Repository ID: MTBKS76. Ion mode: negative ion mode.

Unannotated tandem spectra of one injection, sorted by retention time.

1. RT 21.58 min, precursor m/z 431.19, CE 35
153.07:13 161.02:10 178.99:26 205.00:12 222.92:45 225.14:18 304.02:11 347.93:23 385.01:999 385.97:174

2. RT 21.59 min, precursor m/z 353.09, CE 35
179.08:46 190.99:999 191.96:63 249.04:73 250.07:21 294.01:17 294.82:77 296.91:31 307.39:21 308.96:15

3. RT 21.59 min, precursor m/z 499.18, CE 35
316.93:261 411.07:426 415.91:675 430.98:460 440.87:201 442.78:686 451.76:342 452.91:999 453.84:527 455.11:205

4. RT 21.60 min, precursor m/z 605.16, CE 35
218.97:999 379.94:36 385.10:196 467.01:35 536.83:103 557.35:75 558.03:38 558.86:187 586.63:73 587.35:54

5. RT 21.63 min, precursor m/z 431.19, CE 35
153.06:10 161.07:18 178.97:133 205.16:23 222.91:37 224.15:12 225.02:37 347.84:22 384.98:999 385.97:190

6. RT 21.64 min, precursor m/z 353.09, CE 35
178.99:42 191.00:999 191.98:78 249.05:49 284.42:11 293.91:14 294.84:70 296.92:38 307.84:13 310.97:11

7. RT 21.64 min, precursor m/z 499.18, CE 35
316.93:300 411.01:479 416.05:384 431.01:318 442.90:560 451.03:286 452.09:527 453.11:999 454.15:184 481.49:139

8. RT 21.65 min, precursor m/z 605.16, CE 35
218.89:999 380.13:66 383.28:56 520.67:62 537.04:90 537.83:62 557.34:59 558.00:126 558.92:78 559.94:77

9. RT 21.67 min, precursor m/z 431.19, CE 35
142.99:26 160.98:28 178.92:265 179.93:11 222.95:25 224.86:119 225.95:16 384.99:999 385.97:189

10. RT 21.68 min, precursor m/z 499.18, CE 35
316.81:392 337.19:228 411.17:253 415.98:959 430.83:631 442.79:999 451.48:604 452.77:734 453.82:959 480.91:202

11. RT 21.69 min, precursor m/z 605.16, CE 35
210.29:24 218.95:999 385.02:28 469.63:28 535.77:35 536.60:23 557.69:157 558.84:150 586.92:36 589.94:20

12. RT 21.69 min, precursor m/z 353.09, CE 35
160.96:15 178.98:54 190.96:999 192.06:64 249.05:59 293.93:37 294.95:113 296.96:47 306.99:18 310.90:23

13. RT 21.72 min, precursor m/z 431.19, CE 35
143.10:21 160.91:47 178.97:438 179.97:28 205.05:18 223.02:34 224.89:168 347.88:19 385.07:999 386.10:135

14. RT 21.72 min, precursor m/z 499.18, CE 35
316.71:258 411.14:171 415.91:469 442.82:796 451.97:413 453.13:999 454.02:266 455.19:379 480.13:270 481.03:253

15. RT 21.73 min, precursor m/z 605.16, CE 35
218.89:999 219.90:29 380.06:29 385.15:58 467.91:24 535.88:18 557.84:60 558.68:83 560.03:31 582.27:32

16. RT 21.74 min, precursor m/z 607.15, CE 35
218.92:999 219.84:100 220.93:705 221.96:53 385.03:89 454.17:272 559.76:53 560.88:146 561.90:111 562.77:43

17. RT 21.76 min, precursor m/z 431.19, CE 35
143.03:56 148.87:13 160.84:104 178.91:844 180.05:29 223.04:31 224.88:398 225.93:36 385.00:999 385.96:169

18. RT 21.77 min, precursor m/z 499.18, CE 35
365.99:160 415.91:303 430.20:108 430.85:430 442.80:447 452.77:999 453.81:251 455.13:178 456.16:136 480.78:103

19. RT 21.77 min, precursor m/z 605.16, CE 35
218.81:999 219.77:48 385.10:70 468.80:20 536.52:38 537.30:47 537.95:21 557.68:93 558.69:94 559.89:47

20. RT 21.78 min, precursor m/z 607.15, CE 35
218.84:999 219.93:127 220.91:709 384.96:93 385.87:68 454.01:215 454.65:65 559.55:68 560.76:193 561.83:47

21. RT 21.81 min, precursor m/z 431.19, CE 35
143.01:56 160.99:66 178.89:999 179.97:51 223.09:31 224.95:481 265.20:27 347.87:23 385.03:536 386.02:108

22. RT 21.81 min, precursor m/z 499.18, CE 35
411.27:164 415.93:199 429.47:173 430.71:477 442.70:568 452.07:480 452.90:733 453.85:999 454.99:284 470.37:155

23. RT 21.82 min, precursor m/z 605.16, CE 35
218.82:999 219.95:36 385.05:62 441.98:18 535.89:33 536.93:17 557.76:62 558.87:93 559.94:40 575.38:15

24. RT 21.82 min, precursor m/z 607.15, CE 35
218.99:999 220.06:142 220.90:610 384.89:63 454.13:192 454.79:101 538.89:39 559.90:57 561.01:183 561.84:40

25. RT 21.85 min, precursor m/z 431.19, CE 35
131.00:17 143.08:88 148.99:18 160.96:80 178.90:999 179.99:44 224.86:493 225.98:41 385.03:294 386.07:53

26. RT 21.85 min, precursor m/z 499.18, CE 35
316.77:396 415.87:510 430.78:292 442.87:999 451.63:348 452.93:535 453.92:787 455.11:312 456.70:291 480.35:314

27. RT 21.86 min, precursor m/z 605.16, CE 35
218.87:999 219.98:51 385.08:51 535.63:34 536.86:22 557.70:38 558.98:35 559.98:24 560.67:30 586.91:31

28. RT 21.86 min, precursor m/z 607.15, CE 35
218.80:999 220.04:191 220.92:686 221.95:37 384.95:41 454.17:233 559.18:40 560.08:40 560.77:77 588.88:35

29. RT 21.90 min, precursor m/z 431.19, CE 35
143.02:97 161.00:102 178.90:999 179.90:65 224.87:579 226.02:37 348.01:18 362.67:17 384.98:174 386.15:34

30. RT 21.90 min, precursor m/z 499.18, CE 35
304.23:189 316.72:338 359.05:152 415.85:472 430.75:417 442.82:264 451.61:363 452.83:999 454.01:245 456.26:177
